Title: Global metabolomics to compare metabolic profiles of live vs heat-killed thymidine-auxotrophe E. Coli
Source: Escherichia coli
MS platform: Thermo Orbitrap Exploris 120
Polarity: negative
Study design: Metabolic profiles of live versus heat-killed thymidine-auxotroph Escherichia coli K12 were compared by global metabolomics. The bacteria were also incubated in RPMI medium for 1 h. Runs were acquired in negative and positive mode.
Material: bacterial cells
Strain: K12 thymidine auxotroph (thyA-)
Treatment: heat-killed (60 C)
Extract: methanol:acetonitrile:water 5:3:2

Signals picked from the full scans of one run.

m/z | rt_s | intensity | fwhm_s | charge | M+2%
197.808 | 36 | 3.5e6 | 3 | - | -
195.811 | 36 | 2.7e6 | 2 | - | -
304.034 | 36 | 2.3e6 | 2 | 1 | -
199.805 | 36 | 1.7e6 | 3 | - | -
96.970 | 36 | 2.7e6 | 1 | - | -
116.929 | 36 | 9.9e5 | 2 | - | -
127.001 | 37 | 3.1e6 | 1 | - | -
92.928 | 37 | 1.1e6 | 1 | - | -
112.986 | 37 | 1.0e6 | 1 | - | -
217.048 | 37 | 3.9e6 | 1 | - | -
219.045 | 37 | 1.2e6 | 1 | - | -
116.972 | 37 | 1.2e6 | 1 | - | -
181.072 | 37 | 1.7e7 | 1 | 1 | 1
209.004 | 37 | 1.7e6 | 1 | 1 | -
102.957 | 37 | 1.2e6 | 2 | - | -
305.018 | 37 | 1.0e6 | 1 | 1 | 12
141.017 | 37 | 4.4e7 | 2 | 1 | 1
127.001 | 37 | 2.2e7 | 2 | 1 | 1
305.023 | 37 | 8.2e6 | 2 | 1 | 2
291.007 | 37 | 6.9e6 | 2 | 1 | 2
373.011 | 37 | 6.3e6 | 1 | 1 | 2
112.986 | 37 | 5.8e6 | 5 | 1 | 1
387.026 | 37 | 5.4e6 | 1 | 1 | 2
223.020 | 37 | 4.5e6 | 1 | 1 | 1
455.014 | 37 | 3.6e6 | 1 | 1 | 2
276.992 | 37 | 3.0e6 | 2 | 1 | -
469.029 | 37 | 2.8e6 | 1 | 1 | -
440.998 | 37 | 2.2e6 | 1 | 1 | 3
537.017 | 37 | 2.1e6 | 1 | 1 | 4
523.001 | 37 | 1.5e6 | 1 | 1 | -
605.004 | 37 | 9.5e5 | 1 | 1 | -
194.989 | 37 | 8.9e5 | 2 | - | -
358.995 | 38 | 3.2e6 | 2 | 1 | 3
551.032 | 38 | 1.1e6 | 1 | 1 | -
344.979 | 38 | 1.1e6 | 2 | 1 | 6
619.020 | 38 | 1.0e6 | 1 | 1 | -
426.982 | 38 | 9.3e5 | 1 | 1 | 6
345.016 | 38 | 8.7e5 | 2 | 1 | -
331.000 | 38 | 7.6e5 | 5 | - | -
344.040 | 39 | 4.1e6 | 1 | 1 | -
366.022 | 39 | 9.7e5 | 1 | - | -
328.045 | 39 | 3.9e6 | 1 | 1 | -
141.017 | 40 | 1.9e7 | 3 | - | -
127.001 | 40 | 1.1e7 | 4 | - | -
130.944 | 40 | 8.1e5 | 1 | - | -
100.934 | 41 | 7.9e5 | 2 | - | -
99.006 | 41 | 8.7e5 | 8 | - | -
141.017 | 42 | 1.2e7 | 1 | - | -
145.963 | 43 | 1.7e6 | 2 | - | -
116.929 | 43 | 1.4e6 | 2 | - | -
160.936 | 43 | 7.6e5 | 2 | - | -
141.017 | 44 | 5.5e6 | 2 | - | -
145.963 | 44 | 1.7e6 | 2 | - | -
116.929 | 44 | 1.6e6 | 2 | - | -
80.917 | 44 | 8.8e5 | 2 | - | -
194.906 | 44 | 7.7e5 | 3 | - | -
234.976 | 45 | 8.7e5 | 2 | - | -
202.079 | 46 | 1.4e6 | 1 | - | -
234.976 | 46 | 9.0e5 | 2 | - | -
80.917 | 47 | 8.2e5 | 1 | - | -
116.929 | 47 | 1.6e6 | 5 | - | -
145.963 | 47 | 1.6e6 | 3 | - | -
145.963 | 49 | 1.6e6 | 3 | - | -
234.976 | 49 | 9.6e5 | 3 | - | -
78.919 | 50 | 7.7e5 | 2 | - | -
78.919 | 52 | 7.8e5 | 3 | - | -
234.976 | 52 | 9.7e5 | 2 | - | -
116.929 | 53 | 1.6e6 | 6 | - | -
80.917 | 53 | 8.1e5 | 2 | - | -
78.919 | 54 | 8.1e5 | 3 | - | -
234.976 | 55 | 1.0e6 | 3 | - | -
145.963 | 57 | 1.6e6 | 1 | - | -
202.079 | 57 | 1.6e6 | 18 | - | -
234.976 | 58 | 1.0e6 | 3 | - | -
145.963 | 61 | 1.6e6 | 4 | - | -
80.917 | 61 | 8.3e5 | 2 | - | -
234.976 | 61 | 1.1e6 | 3 | - | -
78.919 | 61 | 8.0e5 | 1 | - | -
116.929 | 61 | 1.5e6 | 2 | - | -
145.963 | 62 | 1.6e6 | 2 | - | -
234.976 | 62 | 1.0e6 | 2 | - | -
78.919 | 63 | 7.9e5 | 5 | - | -
116.929 | 64 | 1.5e6 | 8 | - | -
78.919 | 64 | 7.8e5 | 1 | - | -
234.976 | 65 | 9.9e5 | 1 | - | -
78.919 | 65 | 7.8e5 | 2 | - | -
80.917 | 67 | 8.4e5 | 3 | - | -
234.976 | 68 | 1.0e6 | 2 | - | -
234.976 | 70 | 1.1e6 | 2 | - | -
145.963 | 70 | 1.6e6 | 2 | - | -
116.929 | 70 | 1.5e6 | 2 | - | -
80.917 | 70 | 8.2e5 | 5 | - | -
145.963 | 71 | 1.6e6 | 2 | - | -
78.919 | 71 | 8.0e5 | 7 | - | -
80.917 | 72 | 8.3e5 | 2 | - | -
202.079 | 74 | 1.5e6 | 11 | - | -
116.929 | 74 | 1.4e6 | 2 | - | -
80.917 | 74 | 8.3e5 | 2 | - | -
234.976 | 75 | 1.1e6 | 2 | - | -
78.919 | 76 | 7.7e5 | 2 | - | -
